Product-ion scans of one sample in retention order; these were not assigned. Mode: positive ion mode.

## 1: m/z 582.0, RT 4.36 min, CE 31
{570.4|100;546.7|11;320.5|10;251.7|9;295.6|9;221.2|9;335.1|8;229.5|8;561.3|7;349.9|7;305.8|7;273.4|7;364.4|6;265.1|6;379.1|5;317.3|5;555.8|5;291.2|5;541.3|4;300.2|4;540.4|4;564.3|4;285.5|4;243.0|4;270.8|4;393.7|4;256.2|3;562.0|3;274.1|3;177.1|3;207.6|3;314.8|3;511.0|3;423.1|3;276.5|3;199.1|3}

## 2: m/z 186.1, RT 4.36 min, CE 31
{110.1|100;167.1|78;169.0|43;168.1|39;139.1|16;157.0|15;154.0|14;126.1|12;140.1|11;111.2|11;153.1|9;149.1|8;170.1|7;143.1|7;123.2|6;158.1|6;141.1|6;125.2|5;155.0|4;151.1|4;138.1|4;159.2|3;142.1|3;150.1|3;129.1|3;127.1|3;131.2|2;95.1|2;99.1|2;113.1|2;114.1|2;115.1|2;172.0|2;97.1|2;83.2|2;107.1|2}

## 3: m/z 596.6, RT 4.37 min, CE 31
{585.1|100;273.5|18;335.1|16;221.2|15;561.4|14;295.7|13;576.1|12;251.5|12;291.2|11;305.8|10;349.8|10;320.5|9;243.1|9;317.5|8;229.5|8;364.4|6;300.2|6;570.1|6;393.7|6;361.4|6;555.4|5;285.5|5;379.0|5;276.5|5;177.2|5;525.8|5;265.0|4;199.1|4;344.0|4;339.4|4;556.1|4;549.5|4;586.3|3;329.7|3;270.7|3;408.7|3}

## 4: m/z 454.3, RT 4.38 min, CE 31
{408.3|100;410.4|84;364.3|45;409.5|30;363.3|29;444.5|28;411.3|20;319.3|18;407.5|13;365.3|13;352.3|12;392.3|7;366.4|5;308.2|5;320.3|4;380.2|4;346.4|4;353.3|4;337.4|3;435.3|3;345.2|3;440.4|3;349.3|2;393.3|2;436.2|2;336.4|2;334.2|2;437.3|2;362.6|2;390.3|2;156.1|1;166.1|1;290.4|1;426.3|1;285.5|1;381.2|1}

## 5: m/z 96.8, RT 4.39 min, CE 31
{69.1|100;55.2|68;79.1|33;67.0|7}

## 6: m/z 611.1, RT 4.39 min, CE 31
{599.7|100;221.2|33;590.8|33;251.5|28;576.1|25;295.7|21;273.4|21;229.5|20;305.9|19;265.1|16;364.4|16;335.2|16;349.8|16;243.2|15;320.5|15;291.2|14;355.1|14;379.1|14;393.7|13;285.5|13;300.1|13;570.3|12;317.6|11;199.1|11;564.2|10;270.8|10;593.3|9;314.9|9;329.4|7;353.2|7;540.6|7;207.5|7;276.5|6;339.2|6;256.1|6;177.2|6}

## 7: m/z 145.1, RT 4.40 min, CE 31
{85.1|100;127.1|51;86.1|7;103.2|5;99.1|3;101.0|1}

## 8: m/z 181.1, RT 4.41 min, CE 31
{134.1|100;133.2|63;135.1|22;149.0|18;132.3|6;163.1|6;162.0|5;161.0|3;138.2|2;136.2|2;164.2|1}

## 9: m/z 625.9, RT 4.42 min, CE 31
{614.4|100;605.5|34;221.1|33;273.6|31;251.7|28;335.1|28;295.4|27;590.7|26;305.8|22;349.9|21;265.1|18;243.2|18;320.5|18;584.8|16;229.5|16;285.5|14;364.4|13;291.1|12;344.2|12;378.9|12;270.9|12;300.2|11;599.3|11;540.5|10;408.4|9;314.7|9;276.4|9;608.3|9;393.8|9;199.1|9;339.4|9;309.0|8;525.9|7;317.4|7;256.4|7;207.6|7}

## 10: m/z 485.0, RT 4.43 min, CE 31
{472.1|100;300.2|42;285.4|34;270.8|30;372.7|28;329.6|27;243.1|26;339.6|25;314.8|24;251.6|23;295.6|23;328.8|22;361.8|22;344.0|22;350.6|22;317.6|21;221.1|20;383.4|19;291.1|18;335.1|18;454.2|17;256.3|17;305.8|16;273.6|16;177.1|15;229.7|15;366.1|15;465.4|13;306.8|12;349.7|12;199.1|12;364.6|12;394.9|12;320.4|11;265.2|11;287.0|9}

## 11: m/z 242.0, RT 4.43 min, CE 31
{225.2|100}

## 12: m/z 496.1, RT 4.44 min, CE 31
{483.1|100;372.9|42;300.2|41;350.8|40;361.6|33;285.5|30;339.7|29;314.8|27;317.6|27;221.1|26;329.4|25;344.2|24;270.8|24;349.9|23;251.5|23;305.8|23;383.6|23;328.6|22;476.3|22;243.0|21;273.5|21;229.6|19;320.4|19;291.2|19;295.6|18;335.2|17;306.8|16;265.0|15;394.7|14;354.9|14;199.1|13;465.3|13;398.9|12;416.5|12;478.3|12;256.1|10}

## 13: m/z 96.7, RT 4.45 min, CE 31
{69.0|100;55.1|92;79.2|61}

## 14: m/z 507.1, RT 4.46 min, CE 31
{494.0|100;270.9|60;300.1|58;344.1|57;314.9|50;328.6|49;339.8|46;285.4|46;221.1|43;383.7|39;317.8|39;295.7|38;361.5|36;349.9|36;329.4|34;251.7|32;291.2|32;372.5|31;305.8|30;243.1|30;320.6|29;273.5|28;229.5|26;306.8|26;364.5|26;388.0|25;476.3|24;350.6|22;376.9|22;427.8|22;355.2|21;358.8|21;265.0|21;487.3|20;365.9|20;394.1|19}

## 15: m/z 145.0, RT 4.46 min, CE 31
{85.1|100;127.0|51;86.1|6;103.2|5;99.1|3;101.0|1;98.1|1}

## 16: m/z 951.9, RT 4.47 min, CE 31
{907.3|100;935.8|98;869.4|60;892.4|30;921.6|29;936.6|28;906.2|21;870.3|21;908.3|21;897.7|20;930.4|19;845.9|16;849.7|15;853.6|13;542.2|13;932.6|12;933.6|12;898.4|12;900.7|11;883.5|10;864.2|9;893.4|8;902.6|8;916.1|8;922.3|7;827.0|7;885.6|7;899.2|7;918.1|7;934.3|7;901.7|7;913.2|7;871.2|6;912.2|6;599.2|6;854.9|6}

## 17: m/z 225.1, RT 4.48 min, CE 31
{133.2|100;207.1|59;161.1|46;174.1|22;165.0|10;134.1|10;208.2|8;189.2|7;119.2|6;162.2|5;177.1|3;192.2|3;179.1|3;175.2|3;166.2|2}

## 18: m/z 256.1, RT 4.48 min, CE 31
{237.1|100;238.1|50;227.1|46;239.1|35;223.0|35;209.1|34;211.1|27;225.1|19;229.1|16;256.4|16;212.2|15;130.2|15;228.1|15;213.1|15;210.2|14;199.1|12;219.1|11;226.4|10;224.0|10;240.4|9;195.2|9;191.0|9;208.3|8;242.9|8;181.1|8;221.4|7;214.1|7;220.1|7;192.1|7;194.3|7;198.1|6;193.1|6;153.2|5;185.2|5;200.1|5;135.1|5}

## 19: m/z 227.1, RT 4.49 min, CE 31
{134.1|100;209.1|85;133.2|84;208.1|75;162.2|55;161.2|28;175.2|22;174.1|14;166.1|12;190.1|8;167.1|7;135.2|7;119.1|7;180.1|6;120.2|6;165.1|4;193.1|4;210.1|4;178.1|4;195.2|4;163.3|4;181.1|4;191.1|3;176.2|2;194.2|2;179.1|2;121.2|1;182.1|1;157.1|1;100.2|1}

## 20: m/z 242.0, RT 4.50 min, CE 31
{225.1|100}

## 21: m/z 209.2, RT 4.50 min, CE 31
{134.1|100;135.1|25;133.2|16;136.2|1}

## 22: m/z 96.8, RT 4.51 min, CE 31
{55.2|100;69.2|69;97.1|11;79.0|9;68.1|4}

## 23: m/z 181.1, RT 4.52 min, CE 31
{134.1|100;133.2|62;135.1|23;149.1|21;163.1|5;132.3|4;162.1|3;161.1|3;138.2|2;152.2|1;164.1|1;136.2|1}

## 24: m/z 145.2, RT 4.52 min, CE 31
{85.1|100;127.1|49;86.1|6;103.2|4;99.1|4;101.0|1}

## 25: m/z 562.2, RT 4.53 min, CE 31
{329.5|100;221.1|93;300.1|89;317.6|87;361.6|85;383.6|84;344.2|79;314.9|78;350.8|75;251.5|73;349.9|73;549.1|72;376.8|70;339.5|68;265.2|68;387.8|68;305.8|65;335.1|65;295.7|64;531.2|62;285.6|61;273.8|57;542.4|55;394.8|55;243.3|52;306.8|52;398.7|52;372.8|50;291.3|50;320.6|49;366.0|48;328.8|47;427.6|47;364.5|45;229.6|42;379.2|42}

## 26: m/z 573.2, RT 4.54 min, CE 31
{320.5|100;317.7|91;295.6|86;542.5|79;344.1|79;328.9|77;221.2|75;273.7|74;349.9|72;339.5|71;285.4|70;291.3|70;350.8|69;300.3|66;243.1|62;270.9|60;553.4|58;335.2|57;372.6|57;305.8|56;546.7|55;361.6|55;199.2|54;560.1|53;229.6|53;376.8|53;388.0|52;265.0|52;557.7|50;314.8|49;383.5|48;394.7|48;364.3|46;398.9|46;366.0|45;410.0|43}

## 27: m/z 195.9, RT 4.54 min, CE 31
{164.0|100;163.2|19;151.1|18;178.1|15;177.2|13;154.1|11;137.1|6;179.2|5;167.1|5;152.1|4;153.2|4;138.2|4;150.3|4;149.1|3;168.2|3;133.2|3;89.1|3;135.2|2;139.2|2;136.2|2;165.1|2;134.3|2;181.9|1;105.2|1;159.1|1;107.2|1;181.2|1}

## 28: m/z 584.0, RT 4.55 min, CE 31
{361.6|100;339.6|99;344.0|97;285.4|97;564.4|94;314.8|93;221.1|91;305.8|87;270.9|84;295.5|82;320.8|81;291.1|78;273.7|77;553.5|77;251.5|75;349.8|74;387.9|73;335.2|73;329.7|71;350.6|68;243.0|67;394.8|67;317.6|66;416.7|65;265.1|63;568.6|63;366.0|61;328.7|61;571.1|59;229.5|58;372.6|56;300.2|56;405.6|54;364.5|54;355.0|50;383.5|50}

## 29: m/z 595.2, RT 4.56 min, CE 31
{579.9|100;335.2|94;273.5|87;305.9|85;300.2|84;315.0|78;320.5|77;387.9|76;339.7|75;317.6|72;349.7|72;344.1|70;328.7|69;221.2|66;354.9|62;270.9|60;295.7|57;564.5|55;372.6|53;251.5|52;364.5|52;291.3|52;575.5|50;265.0|50;229.6|48;243.1|48;582.2|48;350.5|46;420.9|45;366.1|43;199.2|41;361.6|40;358.8|40;442.9|40;405.6|40;376.8|38}

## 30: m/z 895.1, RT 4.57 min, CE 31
{877.5|100;839.7|83;850.9|80;783.3|66;879.7|65;870.4|62;871.5|59;826.7|58;873.2|55;849.6|54;815.9|52;787.4|50;806.3|49;671.8|48;875.6|46;791.7|44;845.5|39;884.8|39;881.8|39;856.4|38;603.3|37;869.4|35;868.5|35;801.6|35;848.5|34;861.3|34;768.4|34;876.6|33;874.9|31;777.5|31;538.5|28;844.1|27;688.8|27;862.5|26;858.9|26;878.3|26}

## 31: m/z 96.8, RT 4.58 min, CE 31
{69.1|100;55.1|39;79.1|36;68.1|15}

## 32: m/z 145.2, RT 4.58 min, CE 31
{85.1|100;127.0|51;86.1|6;103.2|4;99.1|3;101.1|1}

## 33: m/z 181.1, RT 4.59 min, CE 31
{134.1|100;133.1|68;149.0|26;135.1|22;163.1|8;132.2|5;162.1|4;160.9|2;138.2|2;152.1|1;164.1|1;136.1|1}

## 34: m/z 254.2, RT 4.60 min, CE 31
{237.1|100;235.2|2;219.0|1}

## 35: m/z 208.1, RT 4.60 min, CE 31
{189.1|100;191.1|98;190.2|76;179.1|57;174.9|50;181.2|35;176.1|34;167.1|32;139.1|29;138.1|28;153.1|28;151.1|27;180.1|26;133.2|24;177.1|23;134.1|21;163.1|20;161.1|19;149.2|15;135.1|14;162.1|13;123.1|11;152.1|11;164.1|11;165.0|11;192.1|11;147.3|10;166.0|10;136.1|8;178.0|8;148.3|7;124.2|7;137.2|6;105.1|6;150.2|6;145.1|6}

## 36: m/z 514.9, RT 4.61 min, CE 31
{328.6|100;317.7|94;361.6|84;350.7|82;339.6|82;394.5|72;372.4|66;295.8|61;314.9|59;383.6|56;221.2|55;398.7|53;273.5|48;504.5|48;344.0|45;499.1|45;363.3|43;243.0|43;364.5|41;306.8|41;285.6|39;354.7|39;407.2|38;490.5|36;265.0|35;270.9|34;416.7|32;416.0|31;365.9|31;424.9|30;251.5|30;389.7|29;320.7|29;451.3|29;496.5|29;469.1|29}

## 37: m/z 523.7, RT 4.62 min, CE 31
{372.5|100;339.8|78;328.5|74;350.9|66;381.0|65;383.6|64;361.7|55;317.7|53;221.2|49;243.1|47;398.7|46;416.3|45;306.7|45;354.7|44;513.3|42;344.0|38;405.5|37;295.6|37;349.9|37;442.5|35;377.0|34;300.1|34;365.9|33;363.6|33;329.5|33;425.1|31;499.2|30;285.5|30;265.1|30;394.8|30;407.4|29;345.8|28;320.5|28;502.5|28;337.0|26;273.6|26}

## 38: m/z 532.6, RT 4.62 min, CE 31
{398.6|100;350.7|87;354.7|78;361.6|75;328.7|72;383.7|67;407.5|63;221.1|61;372.2|59;339.8|59;394.6|58;295.7|55;306.7|52;363.5|52;381.0|50;425.0|49;433.8|49;251.5|46;377.0|42;416.3|40;344.1|39;273.5|38;522.1|38;317.5|37;516.9|36;285.7|36;337.0|35;243.1|35;300.3|34;229.5|34;320.6|33;365.9|33;372.8|32;314.9|32;431.9|28;389.4|26}

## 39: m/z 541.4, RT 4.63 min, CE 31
{372.4|100;317.6|96;398.7|94;339.7|92;354.7|82;383.6|82;295.6|75;389.8|74;361.5|67;344.0|62;350.8|59;394.8|57;328.5|55;350.1|54;424.8|48;407.3|47;251.7|47;221.2|47;346.0|42;366.0|42;376.9|42;243.1|41;416.3|41;381.0|40;320.6|40;525.6|40;405.9|39;516.7|38;306.2|34;363.5|34;329.1|34;387.7|33;335.2|33;265.1|33;229.5|31;358.3|30}

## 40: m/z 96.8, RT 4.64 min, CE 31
{69.3|100;55.1|96;79.1|65;68.1|11;86.3|6}

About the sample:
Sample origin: Rattus norvegicus
MS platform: Thermo Q Exactive Orbitrap
Material: brain tissue
Method: positive mode, reversed phase C18-PFP
This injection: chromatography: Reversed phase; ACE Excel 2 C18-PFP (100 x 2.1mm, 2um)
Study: Cocaine administration and withdrawal
